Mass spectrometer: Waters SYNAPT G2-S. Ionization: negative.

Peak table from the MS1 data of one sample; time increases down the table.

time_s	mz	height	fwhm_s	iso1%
412	283.062	2.4e3	10	21
412	551.252	1.3e3	4	-
412	395.139	1.0e3	7	-
412	264.125	1.0e3	5	-
412	169.124	8.6e2	7	-
412	293.105	8.2e2	4	-
412	402.197	6.6e2	4	-
412	457.208	5.9e2	5	-
412	269.176	5.3e2	10	-
412	294.134	4.6e2	8	-
412	449.182	3.9e2	7	-
412	955.462	3.2e2	13	-
413	242.140	3.6e3	4	-
413	201.113	1.6e3	6	-
413	361.003	1.3e3	8	25
413	300.126	9.9e2	8	-
413	288.001	8.3e2	10	-
413	268.038	8.0e2	9	-
413	427.235	7.4e2	3	-
413	429.250	7.0e2	9	-
413	195.070	4.0e2	12	-
414	327.218	4.2e3	10	22
414	228.161	1.9e3	7	-
414	331.177	1.3e3	4	-
414	239.165	5.6e2	5	-
414	287.150	5.3e2	5	-
414	391.015	3.8e2	5	-
414	322.047	3.1e2	27	-
414	175.040	3.0e2	10	-
415	268.155	2.5e3	7	-
415	381.192	1.6e3	4	-
415	349.039	1.3e3	7	-
415	253.050	9.9e2	27	-
415	254.997	9.6e2	9	-
415	283.155	7.7e2	45	-
415	323.152	7.2e2	13	-
415	418.226	7.0e2	8	-
415	314.053	7.0e2	9	-
415	393.157	4.8e2	8	-
415	666.319	4.4e2	13	-
415	180.912	4.0e2	36	-
415	310.107	3.8e2	6	-
416	266.140	3.2e3	5	20
416	431.230	2.2e3	9	31
416	271.155	1.7e3	5	-
416	229.145	1.4e3	5	-
416	262.146	1.4e3	6	-
416	370.134	1.2e3	3	-
416	345.157	1.2e3	5	-
416	195.045	7.5e2	10	-
416	449.223	7.4e2	13	-
416	393.030	7.0e2	10	-
416	281.176	6.9e2	5	-
416	463.202	5.6e2	9	-
418	319.177	4.1e3	4	-
418	328.123	3.2e3	8	19
418	269.081	2.5e3	5	-
418	290.143	2.1e3	8	14
418	193.035	1.7e3	6	-
418	116.035	1.3e3	4	-
418	582.274	1.3e3	7	22
418	369.156	1.1e3	7	-
418	314.108	1.1e3	7	-
418	514.076	7.1e2	40	-
418	387.165	5.3e2	9	-
418	211.133	5.1e2	12	-
418	312.128	4.0e2	7	-
418	361.169	3.6e2	23	-
418	327.052	3.4e2	10	-
419	252.043	2.3e3	9	-
419	207.070	2.2e3	14	-
419	351.218	1.3e3	8	-
419	349.203	7.1e2	11	28
419	367.177	7.0e2	23	-
419	223.040	5.2e2	9	-
419	362.981	4.1e2	12	-
419	297.116	3.4e2	12	-
419	224.046	3.2e2	11	-
420	407.009	2.8e3	11	22
420	364.998	2.0e3	12	15
420	407.171	8.5e2	6	-
420	162.023	8.4e2	7	-
420	249.113	8.1e2	7	-
420	215.038	5.1e2	15	-
420	225.113	4.5e2	6	-
421	284.033	2.3e3	11	-
421	285.040	1.8e3	10	15
421	405.266	1.6e3	6	-
421	377.035	1.3e3	10	23
421	331.250	9.1e2	6	-
421	279.159	7.9e2	4	-
421	241.145	4.2e2	13	-
421	409.192	3.0e2	13	-
422	395.172	1.5e3	3	-
422	400.997	8.4e2	5	-
422	429.156	7.4e2	6	-
422	443.231	7.3e2	4	-
422	353.199	5.3e2	9	-
423	310.204	1.4e3	3	-
423	293.139	8.2e2	5	-
423	297.077	5.4e2	12	-
423	283.026	5.4e2	10	-
423	322.114	4.7e2	5	-
424	496.275	5.0e3	7	34
424	238.145	2.7e3	5	-
424	250.145	1.9e3	12	-
424	309.134	1.6e3	15	-
424	208.074	1.4e3	3	-
424	262.108	1.3e3	7	-
424	353.125	1.3e3	14	22
424	181.160	1.3e3	5	-
424	384.161	9.8e2	8	-
424	193.090	7.6e2	13	-
424	341.154	4.3e2	12	-
425	256.156	1.2e3	5	-
425	308.127	1.1e3	7	-
425	364.185	8.9e2	21	-
425	294.111	4.8e2	4	-
425	383.027	4.7e2	9	-
425	295.228	3.1e2	7	-
426	549.235	3.1e3	4	-
426	380.975	2.3e3	8	18
426	470.187	1.4e3	8	32
426	533.235	1.0e3	8	49
426	441.213	5.1e2	7	-
426	376.999	4.8e2	9	-
426	481.175	3.7e2	9	-
426	461.220	3.3e2	16	-
426	295.119	3.2e2	17	-
426	397.187	3.1e2	29	-
427	253.145	2.5e3	10	19
427	309.208	9.2e2	7	-
427	429.250	6.8e2	5	-
427	302.143	6.1e2	10	-
427	301.019	4.5e2	9	-
427	207.994	4.0e2	11	-
427	310.137	3.7e2	12	-
427	370.170	3.6e2	28	-
427	391.188	3.5e2	9	-
427	515.072	3.2e2	22	-
428	195.139	4.3e3	5	-
428	270.172	3.5e3	6	-
428	295.155	3.3e3	5	-
428	344.154	2.7e3	15	-
428	268.157	1.1e3	9	-
430	329.234	4.5e3	6	18
430	264.125	3.3e3	4	-
430	411.204	1.3e3	6	-
430	393.157	9.0e2	6	-
431	315.182	2.0e3	3	-
431	309.102	1.7e3	11	11
431	329.107	6.4e2	11	-
431	619.314	4.8e2	6	-
431	235.134	3.4e2	6	-
431	337.165	3.3e2	9	-
432	238.145	2.9e3	9	27
432	225.150	2.1e3	4	-
432	313.112	1.4e3	9	-
432	349.039	1.3e3	8	-
432	263.130	9.2e2	15	-
432	411.979	7.9e2	33	-
432	439.163	6.8e2	5	-
432	474.088	3.7e2	41	-
432	435.128	3.3e2	10	-
433	425.183	2.2e3	5	11
433	174.956	1.3e3	71	-
433	238.146	1.3e3	9	-
433	410.202	1.1e3	5	-
433	275.095	8.2e2	18	-
433	223.134	5.0e2	3	-
433	359.169	4.7e2	11	-
433	323.189	3.1e2	10	-
434	363.182	3.2e3	23	-
434	243.160	2.2e3	4	-
434	333.193	2.0e3	4	-
434	358.134	1.1e3	7	-
434	236.096	1.0e3	15	-
434	353.234	5.7e2	6	-
434	343.051	4.7e2	14	-
435	342.139	3.3e3	21	15
435	270.171	2.6e3	5	-
435	228.161	1.5e3	5	17
435	377.234	1.2e3	4	-
435	624.325	9.2e2	8	33
435	197.155	7.1e2	4	-
436	240.160	1.7e3	5	13
436	359.064	7.0e2	9	20
436	313.062	4.3e2	31	-
436	270.051	3.3e2	14	-
436	209.155	3.2e2	14	-
436	263.004	3.2e2	7	-
437	365.035	4.1e3	9	25
437	365.197	1.8e3	6	20
437	183.102	1.4e3	8	-
437	283.062	1.3e3	6	-
437	369.194	1.1e3	5	-
437	314.107	4.6e2	8	-
437	267.162	3.7e2	19	-
438	413.183	4.6e3	4	-
438	226.145	3.3e3	4	-
438	252.161	2.2e3	4	-
438	253.109	9.1e2	10	-
438	311.224	5.4e2	15	-
438	386.166	4.2e2	6	-
438	209.118	4.2e2	11	-
439	311.187	1.7e3	8	-
439	297.042	4.4e2	11	-
441	593.299	3.5e3	7	-
441	325.202	8.6e2	10	-
441	224.130	6.9e2	4	-
441	526.041	5.8e2	17	-
441	296.187	3.6e2	14	-
442	233.118	1.0e3	7	-
442	319.117	8.5e2	5	-
442	279.160	5.7e2	9	-
442	297.171	5.0e2	10	-
442	555.049	4.0e2	9	-
442	187.098	3.4e2	28	-
443	264.124	2.3e3	4	-
443	501.167	2.1e3	3	-
443	183.139	1.2e3	7	-
443	353.198	1.0e3	4	-
443	241.145	9.4e2	7	-
443	377.161	5.8e2	24	-
443	279.125	4.8e2	20	-
443	296.097	4.4e2	10	-
443	567.258	4.2e2	7	-
443	113.024	3.5e2	4	-
443	207.139	3.3e2	6	-
444	351.055	2.0e3	10	23
444	377.198	1.1e3	5	-
444	311.133	3.5e2	7	-
444	625.300	3.0e2	5	-
445	193.087	1.7e3	5	-
445	447.240	1.0e3	6	-
445	173.060	3.3e2	13	-
446	293.140	2.2e3	22	24
446	361.168	9.3e2	9	-
446	1135.534	7.7e2	3	-
446	461.219	4.9e2	3	-
446	349.168	3.5e2	11	-
447	361.165	8.7e2	9	-
448	303.127	1.2e3	9	-
448	130.966	5.7e2	51	-
448	331.250	3.6e2	7	-
449	305.142	1.0e3	14	-
449	453.178	6.4e2	5	-
449	323.024	6.0e2	10	-
449	398.125	5.7e2	9	-
449	277.109	5.3e2	7	-
449	1105.527	3.4e2	9	-
450	1037.537	3.7e3	5	-
450	277.144	1.1e3	6	-
450	309.171	9.1e2	10	-
450	1039.541	6.5e2	5	-
450	271.062	4.1e2	9	-
450	200.994	3.7e2	15	-
452	284.065	6.2e2	9	-
452	373.189	5.7e2	9	-
452	531.068	4.5e2	15	-
452	121.029	3.7e2	15	-
452	405.195	3.0e2	10	-
453	237.114	1.3e3	14	19
453	351.019	1.0e3	10	-
453	259.065	8.4e2	10	-
453	389.198	6.7e2	6	-
453	403.048	3.8e2	8	-
453	362.082	3.1e2	9	-
454	311.223	5.2e3	4	-
454	268.038	1.0e3	17	-
454	287.223	8.3e2	3	-
454	313.239	6.5e2	9	-
454	395.208	6.1e2	12	-
454	385.080	5.2e2	8	-
454	349.203	3.5e2	7	-
455	702.283	3.0e3	15	36
455	333.008	1.6e3	76	-
455	309.173	9.8e2	8	-
455	921.489	9.5e2	4	39
455	355.124	6.4e2	8	-
455	724.264	4.6e2	10	-
455	258.992	4.5e2	70	-
455	383.208	3.9e2	11	-
455	469.169	3.1e2	8	-
456	361.079	1.5e3	8	-
456	403.176	6.6e2	8	-
456	291.038	4.2e2	10	-
456	313.149	3.8e2	14	-
457	333.172	1.5e3	13	-
457	377.198	1.0e3	16	-
457	350.035	7.8e2	7	-
457	315.255	5.6e2	4	-
457	714.175	5.3e2	5	-
457	309.137	3.3e2	9	-
458	209.085	2.4e3	10	10
459	310.211	4.9e2	5	-
459	334.012	3.7e2	43	-
460	309.208	1.2e3	10	-
460	334.176	3.7e2	11	-
460	567.025	3.5e2	22	-
461	275.060	1.9e3	8	10
461	313.239	7.3e2	5	-
461	200.498	5.4e2	27	-
461	277.113	3.1e2	6	-
463	535.257	4.1e3	5	-
463	327.128	4.0e2	11	-
464	498.291	4.8e3	11	27
464	223.170	1.7e3	5	-
464	335.225	3.8e2	9	-
464	349.168	3.2e2	12	-
464	895.399	3.1e2	12	65
465	153.019	3.6e2	17	-
465	333.133	3.1e2	14	-
465	247.134	3.1e2	12	-
466	263.166	2.6e3	4	-
466	342.229	1.0e3	8	-
466	328.159	8.8e2	10	-
466	953.442	5.2e2	43	-
466	304.158	4.2e2	25	-
466	375.184	3.4e2	32	-
466	552.052	3.2e2	16	-
466	249.084	3.2e2	24	-
466	566.274	3.1e2	6	-
467	453.212	5.2e3	3	-
467	351.182	3.1e3	5	-
467	199.997	2.0e3	91	-
467	194.083	1.3e3	3	-
467	390.141	8.5e2	9	-
467	253.051	7.9e2	54	17
467	367.212	5.9e2	7	32
467	417.191	4.0e2	5	-
469	444.081	1.0e3	11	-
469	531.070	4.7e2	19	40
469	200.986	4.1e2	22	-
469	480.132	3.2e2	10	-
470	412.142	3.0e3	9	19
470	711.299	7.0e2	8	32
470	689.319	5.8e2	7	56
470	225.077	3.8e2	8	-
470	422.984	3.6e2	48	-
470	200.992	3.5e2	13	-
470	652.353	3.2e2	12	-
471	387.095	8.6e2	10	36
471	337.039	7.0e2	27	-
471	464.103	6.2e2	10	-
471	474.113	4.3e2	12	29
471	402.112	4.2e2	8	-
471	442.124	3.8e2	7	-
471	954.448	3.4e2	29	-
471	185.119	3.0e2	11	-
472	313.239	5.1e3	5	-
472	446.081	4.8e2	7	-
472	445.084	3.3e2	12	-
472	438.957	3.1e2	21	-
475	335.187	4.5e3	6	16
475	311.223	2.5e3	9	18
475	499.221	5.5e2	10	-
476	445.226	8.4e2	7	-
476	939.427	7.4e2	15	-
476	379.214	5.4e2	8	-
476	494.043	5.1e2	10	-
476	777.381	4.5e2	9	-
476	266.152	4.3e2	4	-
477	351.182	1.4e3	7	-
477	307.156	1.4e3	12	20
477	393.193	4.2e2	10	36
478	493.040	1.9e3	15	32
478	721.373	6.2e2	6	-
479	391.178	7.5e2	8	40
479	447.245	4.1e2	6	-
480	342.139	3.7e3	11	21
480	800.387	2.1e3	3	-
480	311.220	4.4e2	9	-
480	207.995	3.9e2	12	-
481	377.161	6.6e2	5	-
482	953.448	4.3e2	11	-
482	940.434	3.2e2	32	-
483	315.254	2.9e3	4	-
483	252.131	3.2e2	16	-
485	445.225	2.1e3	6	-
485	530.071	1.5e3	63	-
485	365.197	1.1e3	14	24
485	371.129	1.1e3	23	-
485	447.135	7.4e2	10	23
485	415.179	5.3e2	5	-
485	777.372	5.0e2	16	-
486	293.213	5.2e3	6	21
486	361.201	7.6e2	6	-
486	393.136	6.1e2	3	-
486	205.979	3.3e2	10	-
486	492.212	3.1e2	29	-
487	251.129	2.0e3	14	-
487	551.050	1.1e3	47	-
487	557.009	3.7e2	17	-
487	200.999	3.3e2	10	-
488	509.035	6.0e2	18	-
488	309.207	5.6e2	12	-
488	269.212	3.2e2	12	-
489	538.316	4.0e3	4	-
489	478.295	2.0e3	3	-
